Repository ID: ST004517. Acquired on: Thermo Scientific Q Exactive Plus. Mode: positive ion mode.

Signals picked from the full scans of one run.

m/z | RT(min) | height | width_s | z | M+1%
761.4215 | 12.23 | 1.8e6 | 5 | - | -
750.4149 | 12.23 | 1.7e6 | 3 | - | -
337.2520 | 12.23 | 1.6e6 | 4 | - | -
92.8426 | 12.23 | 1.5e6 | 3 | - | -
91.0540 | 12.23 | 1.5e6 | 3 | - | -
418.2118 | 12.23 | 1.5e6 | 3 | - | -
159.1166 | 12.23 | 1.4e6 | 2 | - | -
727.4166 | 12.23 | 1.3e6 | 5 | - | -
389.2679 | 12.23 | 1.3e6 | 4 | - | -
145.1009 | 12.23 | 1.3e6 | 3 | - | -
832.5916 | 12.23 | 1.1e6 | 3 | - | -
504.2396 | 12.23 | 9.6e5 | 5 | - | -
93.3168 | 12.23 | 8.8e5 | 2 | - | -
450.3206 | 12.23 | 8.7e5 | 4 | - | -
118.0649 | 12.23 | 8.5e5 | 3 | - | -
772.4289 | 12.23 | 8.4e5 | 3 | - | -
107.0855 | 12.23 | 8.2e5 | 3 | - | -
794.4431 | 12.23 | 7.3e5 | 4 | - | -
246.1210 | 12.23 | 6.4e5 | 5 | - | -
115.0540 | 12.23 | 6.4e5 | 3 | - | -
463.2132 | 12.23 | 5.9e5 | 5 | - | -
95.0854 | 12.23 | 5.3e5 | 6 | - | -
109.1010 | 12.23 | 5.2e5 | 5 | - | -
147.1165 | 12.23 | 5.1e5 | 6 | - | -
761.1719 | 12.24 | 1.5e6 | 2 | - | -
728.1513 | 12.24 | 9.4e5 | 5 | - | -
640.3970 | 12.24 | 8.4e5 | 3 | - | -
783.4345 | 12.24 | 7.5e5 | 4 | - | -
200.2369 | 12.26 | 2.2e6 | 6 | - | -
717.1456 | 12.26 | 1.6e6 | 2 | - | -
695.3831 | 12.26 | 1.5e6 | 3 | - | -
706.1386 | 12.26 | 1.5e6 | 2 | - | -
706.3897 | 12.26 | 1.1e6 | 5 | - | -
684.3757 | 12.26 | 9.5e5 | 4 | - | -
787.7781 | 12.26 | 5.6e5 | 4 | - | -
862.4635 | 12.26 | 5.4e5 | 5 | - | -
256.2632 | 12.27 | 1.7e6 | 3 | - | -
773.4363 | 12.27 | 8.0e5 | 3 | - | -
673.3697 | 12.27 | 7.1e5 | 5 | - | -
724.5707 | 12.28 | 4.2e6 | 2 | 1 | 52
